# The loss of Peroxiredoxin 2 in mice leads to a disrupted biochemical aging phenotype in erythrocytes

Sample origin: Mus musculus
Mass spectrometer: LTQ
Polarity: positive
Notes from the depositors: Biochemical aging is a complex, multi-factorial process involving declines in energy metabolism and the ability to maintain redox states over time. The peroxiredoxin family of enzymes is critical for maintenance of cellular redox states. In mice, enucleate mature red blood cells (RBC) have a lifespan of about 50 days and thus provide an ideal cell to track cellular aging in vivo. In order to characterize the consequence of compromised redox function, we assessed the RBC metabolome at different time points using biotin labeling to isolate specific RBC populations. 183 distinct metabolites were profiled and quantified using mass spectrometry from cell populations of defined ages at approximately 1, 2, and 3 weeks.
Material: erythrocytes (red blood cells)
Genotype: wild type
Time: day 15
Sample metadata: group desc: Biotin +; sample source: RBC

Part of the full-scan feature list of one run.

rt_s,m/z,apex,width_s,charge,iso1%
305,237.1,8.4e4,3,1,23
305,302.3,3.5e5,2,1,21
305,254.1,1.0e5,2,-,-
306,431.9,2.8e6,2,1,23
306,437.2,5.7e5,2,1,28
306,431.3,3.1e5,3,-,-
306,474.0,2.4e5,2,1,31
306,850.7,1.8e5,1,-,-
306,845.7,1.6e5,2,1,42
306,372.3,8.6e4,2,-,-
306,239.1,1.1e5,3,-,-
306,217.1,9.7e4,3,-,-
307,400.4,5.7e5,2,1,27
307,398.4,8.2e4,2,-,-
307,426.3,2.4e5,2,1,30
307,417.2,2.3e5,2,1,44
307,416.1,1.3e5,2,-,-
308,261.9,3.9e6,2,1,15
308,245.0,1.5e6,2,-,-
308,267.2,9.7e5,2,1,16
308,510.8,3.4e5,2,1,23
309,362.1,1.2e5,4,1,36
309,216.1,1.0e5,3,-,-
309,810.8,9.6e4,3,-,-
309,367.3,9.3e4,2,-,-
309,430.4,9.1e4,2,-,-
309,403.9,1.2e5,2,1,26
310,428.4,2.4e5,2,1,37
310,276.0,8.7e4,2,-,-
310,542.1,8.1e4,2,-,-
310,246.0,4.9e6,2,1,14
310,277.9,3.7e6,2,1,13
310,229.1,1.7e6,2,1,14
310,283.2,1.4e6,2,1,15
310,277.1,6.1e5,2,-,-
310,228.4,3.6e5,2,-,-
310,251.2,3.6e5,2,1,13
310,762.3,2.9e5,2,-,-
310,542.7,2.0e5,1,-,-
310,260.0,1.6e5,2,-,-
310,537.0,1.1e5,2,1,46
310,700.7,1.1e5,2,1,32
310,794.2,8.2e4,3,1,32
311,732.4,1.6e5,2,1,62
311,354.2,1.4e7,2,1,18
311,359.3,5.6e6,2,1,19
311,336.8,9.1e5,2,1,15
311,384.1,2.0e5,3,-,-
311,389.3,1.7e5,2,-,-
311,394.5,1.4e5,4,-,-
312,324.3,2.0e7,1,1,23
312,346.3,2.1e6,2,1,22
312,669.3,1.1e6,1,1,30
312,746.3,1.0e6,1,1,34
312,648.2,9.1e5,1,1,18
312,377.4,2.6e5,2,1,24
312,376.3,1.2e5,2,-,-
312,763.6,8.3e4,1,-,-
312,323.5,2.5e6,2,-,-
312,647.2,1.2e6,2,-,-
312,668.5,3.5e5,2,-,-
312,322.5,3.0e5,2,-,-
312,778.0,2.5e5,2,1,20
312,764.4,1.8e5,2,-,-
312,345.3,1.8e5,2,-,-
312,375.3,1.6e5,2,-,-
312,383.2,1.2e5,3,-,-
312,382.3,1.2e5,2,-,-
312,321.3,1.1e5,2,-,-
313,341.1,1.2e5,2,-,-
313,739.6,9.9e4,1,1,27
313,276.0,1.4e5,2,-,-
313,235.2,8.5e4,2,-,-
313,760.4,9.8e4,2,1,35
314,426.2,8.6e4,3,-,-
314,411.4,8.5e4,9,-,-
314,418.4,8.4e4,4,-,-
314,297.3,1.3e5,2,1,30
314,362.1,1.0e5,3,-,-
315,260.0,3.7e5,2,1,15
315,243.1,1.2e5,2,-,-
315,367.2,1.2e5,2,-,-
315,292.0,1.0e5,3,-,-
315,774.3,1.7e5,2,1,44
315,435.4,3.1e5,2,-,-
315,423.2,8.2e4,6,-,-
315,368.3,7.9e4,6,-,-
317,419.0,1.1e6,5,1,28
317,329.9,7.6e5,2,1,17
317,752.8,2.2e5,2,1,36
317,313.1,1.8e5,2,1,21
317,747.9,1.7e5,2,1,14
317,322.3,1.6e5,2,-,-
317,335.2,1.6e5,2,-,-
317,858.2,1.2e5,4,-,-
317,746.7,1.2e5,2,-,-
317,435.8,4.8e5,2,1,14
317,859.0,4.0e5,5,1,60
317,441.3,2.7e5,6,1,36
317,852.9,1.9e5,3,-,-
317,329.2,1.7e5,2,-,-
317,434.4,1.5e5,6,-,-
317,130.2,1.2e5,29,-,-
317,854.3,1.2e5,4,-,-
317,290.1,9.9e4,2,-,-
317,412.0,9.0e4,5,-,-
317,273.2,9.0e4,8,-,-
318,477.9,2.1e5,5,1,39
318,834.9,1.2e5,3,-,-
318,295.3,9.7e4,2,-,-
318,278.3,8.2e4,6,-,-
318,279.0,7.8e5,1,1,18
318,301.2,1.7e5,2,-,-
318,337.9,1.4e5,2,1,23
318,853.6,1.2e5,2,-,-
318,713.3,8.3e4,2,-,-
319,274.0,5.5e5,2,1,16
319,257.2,2.2e5,2,1,21
319,399.1,2.1e5,2,-,-
319,311.3,1.4e5,2,-,-
319,458.0,1.0e5,2,-,-
319,386.1,9.3e4,3,-,-
319,421.2,9.2e4,5,-,-
320,742.4,1.2e5,13,1,50
320,806.3,8.8e4,2,-,-
320,636.6,9.9e4,2,1,39
321,400.1,4.5e5,2,1,43
321,376.1,1.3e5,2,-,-
321,405.2,1.0e5,2,-,-
321,756.4,9.7e4,2,1,30
321,381.2,8.0e4,4,-,-
321,290.0,2.7e5,2,1,26
322,396.1,6.1e5,3,1,30
322,638.6,8.2e4,2,-,-
322,435.4,8.2e4,10,-,-
322,550.7,2.2e5,1,1,58
322,380.0,1.6e5,2,-,-
322,790.5,1.4e5,8,1,53
322,344.2,1.2e5,2,-,-
322,303.3,1.0e5,3,-,-
322,302.1,9.7e4,2,-,-
322,382.1,8.6e4,2,-,-
323,304.0,3.0e5,2,1,17
323,525.4,1.7e5,2,-,-
323,289.3,8.5e4,3,-,-
323,520.2,3.4e5,2,1,33
323,768.5,2.9e5,8,1,48
323,782.4,1.4e5,5,1,56
324,805.5,8.8e4,3,-,-
324,417.3,1.5e5,2,-,-
324,214.3,1.4e5,2,-,-
324,348.1,9.6e4,2,1,39
324,352.1,1.1e5,2,-,-
325,472.1,4.1e5,2,1,31
325,477.4,1.6e5,2,1,48
325,772.5,1.3e5,6,1,54
325,380.2,1.4e5,2,-,-
326,526.2,6.3e5,2,1,36
326,548.3,1.2e5,3,-,-
326,470.2,2.3e5,2,1,35
326,444.2,1.1e5,3,-,-
326,302.1,1.0e5,2,-,-
326,502.1,1.0e6,2,1,28
326,524.2,2.1e5,2,-,-
326,544.3,1.3e5,2,1,36
326,450.1,8.3e4,3,-,-
327,456.2,8.6e4,2,-,-
327,426.0,2.9e5,4,1,36
327,478.0,1.6e5,1,1,21
327,678.3,1.4e5,2,1,47
327,431.3,1.0e5,4,1,36
327,766.5,8.1e4,2,-,-
328,414.1,5.8e5,2,1,29
328,458.2,5.0e5,2,1,27
328,546.3,2.0e5,2,1,39
328,590.3,2.0e5,2,1,46
328,382.2,2.0e5,2,-,-
328,634.3,1.8e5,4,1,50
328,528.2,1.4e5,4,1,39
328,411.3,1.0e5,14,-,-
328,413.4,9.1e4,4,-,-
328,530.1,8.0e4,2,-,-
328,463.4,2.3e5,2,1,32
328,318.1,2.0e5,3,1,36
328,507.4,1.2e5,2,1,34
328,551.4,1.0e5,2,1,52
328,784.5,8.6e4,10,-,-
329,307.0,1.6e6,2,1,19
329,323.6,5.5e5,2,-,-
329,365.9,4.2e5,3,1,29
329,329.2,3.8e5,2,-,-
329,828.6,1.3e5,2,1,49
329,322.5,1.3e5,2,-,-
329,370.2,1.2e5,2,-,-
329,101.2,8.9e4,43,-,-
329,630.1,8.8e4,2,1,36
329,628.5,8.7e4,3,-,-
329,470.2,6.1e5,2,1,27
329,475.4,1.2e5,2,1,37
329,102.2,4.3e5,25,1,9
330,794.5,3.1e5,6,1,56
330,302.1,8.8e4,2,-,-
331,428.1,5.4e5,3,1,27
331,496.2,2.0e5,2,-,-
331,362.0,3.8e5,3,1,27
331,425.4,1.3e5,2,-,-
331,454.0,1.3e5,2,-,-
331,433.3,1.2e5,3,1,45
331,394.5,1.2e5,6,-,-
332,722.2,1.4e5,4,1,46
332,345.1,1.1e5,3,-,-
332,367.3,8.4e4,3,-,-
332,530.1,3.8e5,3,1,33
332,480.1,3.3e5,2,1,28
332,680.0,2.6e5,4,1,42
332,332.2,2.0e5,2,1,31
332,663.3,1.9e5,4,1,38
332,160.9,1.0e5,24,-,-
332,502.2,7.9e4,2,-,-
333,856.5,4.0e5,2,1,58
333,464.1,3.9e5,3,1,36
333,832.5,3.7e5,2,1,48
333,834.5,3.4e5,4,-,-
333,816.5,3.1e5,2,1,54
333,756.5,3.0e5,2,1,35
333,766.6,2.6e5,2,1,47
333,810.5,2.5e5,5,1,56
333,753.5,2.1e5,3,1,43
333,496.4,1.9e5,2,1,31
333,469.4,1.1e5,2,-,-
333,243.2,9.1e4,2,-,-
333,356.2,1.6e5,3,-,-
333,744.5,1.2e5,5,1,56
333,340.2,1.0e5,2,-,-
333,380.2,8.2e4,2,-,-
334,835.5,1.6e5,5,1,42
334,447.3,1.5e5,3,1,28
334,292.1,1.1e5,2,-,-
334,336.2,9.9e4,2,-,-
334,442.1,1.5e6,2,1,25
334,734.5,2.4e5,5,1,50
334,447.4,1.8e5,3,1,23
334,484.0,8.9e4,2,-,-
335,346.1,9.4e4,4,1,28
335,731.4,3.3e5,6,1,44
335,706.5,1.2e5,4,1,40
335,270.3,1.1e5,2,-,-
335,828.5,1.2e5,5,1,53
336,703.4,6.9e5,4,1,43
336,806.4,4.0e5,4,1,49
336,725.5,1.8e5,4,1,50
336,650.4,1.0e5,2,1,37
337,764.3,9.4e4,4,-,-
337,765.3,8.8e4,2,-,-
338,897.2,2.0e5,2,-,-
338,456.2,1.1e7,2,1,26
338,461.4,1.4e6,2,1,28
338,439.2,5.1e5,2,1,26
338,899.2,3.4e5,2,-,-
338,497.9,3.4e5,2,1,37
338,892.9,2.0e5,2,-,-
338,891.7,1.2e5,2,-,-
338,890.6,9.3e4,1,-,-
338,896.0,8.6e4,2,-,-
339,394.4,1.0e5,4,-,-
339,723.7,7.9e4,4,-,-
339,752.5,1.1e5,3,-,-
340,330.1,2.0e5,2,1,26
340,419.1,1.1e5,8,-,-
342,781.9,1.5e5,5,-,-
342,760.5,1.8e6,4,1,48
342,790.3,4.5e5,3,1,52
343,470.1,1.1e6,2,1,27
343,475.4,1.8e5,2,1,34
343,453.3,1.0e5,3,-,-
344,548.0,3.1e5,2,1,30
345,804.5,2.1e5,5,1,58
345,417.4,1.1e5,3,-,-
346,782.5,9.3e5,8,1,43
346,839.7,9.1e4,3,1,58
347,440.1,8.4e4,3,-,-
347,370.2,8.4e4,2,-,-
347,740.3,2.6e5,4,1,48
348,484.2,8.5e5,2,1,29
348,868.4,8.6e4,4,-,-
348,489.4,1.1e5,3,1,31
349,810.5,1.5e6,5,1,49
349,832.5,3.1e5,6,1,53
350,370.1,1.5e5,2,1,32
351,369.9,1.6e5,2,1,32
351,809.9,3.3e5,5,-,-
351,805.5,7.9e4,2,-,-
352,808.5,2.8e5,4,-,-
352,830.4,1.1e5,2,-,-
352,130.2,9.3e4,16,-,-
353,766.3,7.3e5,5,1,45
353,498.2,1.1e5,3,1,40
353,407.8,1.7e5,3,-,-
353,180.3,9.0e4,3,-,-
354,391.0,1.8e6,2,1,25
354,803.0,3.0e5,2,1,46
354,450.0,2.6e5,3,1,30
354,413.3,2.5e5,2,1,22
354,796.3,2.4e5,3,-,-
354,798.7,2.1e5,2,1,29
354,802.4,8.6e4,3,-,-
355,758.5,1.7e6,5,1,44
356,780.5,3.1e5,6,1,45
358,836.5,1.0e5,6,-,-
358,180.9,9.6e4,15,-,-
359,417.3,7.2e5,4,1,31
360,786.5,4.2e6,3,1,53
360,411.8,2.2e6,4,-,-
360,453.9,6.9e5,4,1,33
360,802.8,6.2e5,2,-,-
360,827.6,1.8e5,3,1,55
360,801.3,1.8e5,3,-,-
360,825.8,9.7e4,3,-,-
360,748.3,8.3e4,4,-,-
360,395.1,2.3e7,3,1,23
360,811.0,4.5e6,3,1,57
360,807.7,2.3e6,3,-,-
360,810.3,1.8e6,2,-,-
360,826.4,2.1e5,4,-,-
360,815.5,2.0e5,2,1,47
360,749.4,8.1e4,3,1,70
360,805.1,2.6e7,4,-,-
360,411.0,1.7e6,3,-,-
360,409.7,4.6e5,3,-,-
360,802.0,3.1e5,4,-,-
361,809.7,5.0e5,4,-,-
361,412.8,4.7e5,3,-,-
361,784.5,2.5e5,4,-,-
361,453.2,1.7e5,4,-,-
361,826.9,1.4e5,3,-,-
361,408.4,1.5e5,3,-,-
363,742.3,2.2e5,5,1,63
363,804.1,1.9e5,2,-,-
364,160.9,1.6e5,8,-,-
366,431.3,8.9e4,2,-,-
366,409.0,5.8e5,2,-,-
366,819.5,1.5e5,3,-,-
366,824.7,1.4e5,2,-,-
366,426.0,1.4e5,4,-,-
366,819.9,1.3e5,3,1,45
366,818.8,1.3e5,2,-,-
366,408.5,1.2e5,3,-,-
366,330.7,8.6e4,5,-,-
367,172.9,8.3e5,14,-,-
367,204.7,4.4e5,14,-,-
367,176.9,3.4e5,14,-,-
367,208.7,2.0e5,13,-,-
367,326.7,8.7e4,5,-,-
367,413.3,8.2e4,5,-,-
367,174.9,4.6e5,14,-,-
367,610.2,3.7e5,4,1,43
367,206.7,2.7e5,9,-,-
367,328.8,1.0e5,6,-,-
368,806.4,2.1e5,6,1,42
368,804.1,1.1e5,3,-,-
368,204.0,1.4e5,5,-,-
368,176.0,1.2e5,10,-,-
368,829.5,1.7e5,2,-,-
369,810.9,3.8e5,3,-,-
369,359.3,2.5e5,16,-,-
369,483.9,2.4e5,2,1,39
369,200.8,1.5e5,16,-,-
369,186.9,1.2e5,13,-,-
370,203.0,8.2e4,11,-,-
370,811.9,1.6e5,3,-,-
370,784.5,2.2e5,4,1,58
370,207.9,1.1e5,10,-,-
371,724.3,1.9e5,4,1,44
371,148.9,6.5e5,8,-,-
371,198.8,3.7e5,18,-,-
371,180.1,3.2e5,4,-,-
372,401.4,1.0e5,3,1,29
372,354.2,9.6e5,16,-,-
372,407.5,9.8e4,8,-,-
372,828.1,9.5e4,8,-,-
372,338.4,9.3e4,3,1,32
372,234.1,8.6e4,25,-,-
372,829.4,2.3e5,7,1,54
372,833.0,1.1e5,4,1,46
372,434.3,8.0e4,6,-,-
373,811.5,1.1e5,4,-,-
373,666.2,9.3e4,2,1,62
373,194.8,4.3e5,8,-,-
373,206.0,1.0e5,13,-,-
374,423.0,4.8e5,4,1,29
374,102.2,4.6e5,22,-,-
374,355.2,2.0e5,16,-,-
374,828.8,1.8e5,7,-,-
374,857.1,1.3e5,4,-,-
374,433.3,9.6e4,5,-,-
374,834.9,9.6e4,10,-,-
374,302.6,8.8e4,7,-,-
374,392.1,8.2e4,10,-,-
374,180.7,1.3e6,8,-,-
374,423.1,4.1e5,4,1,34
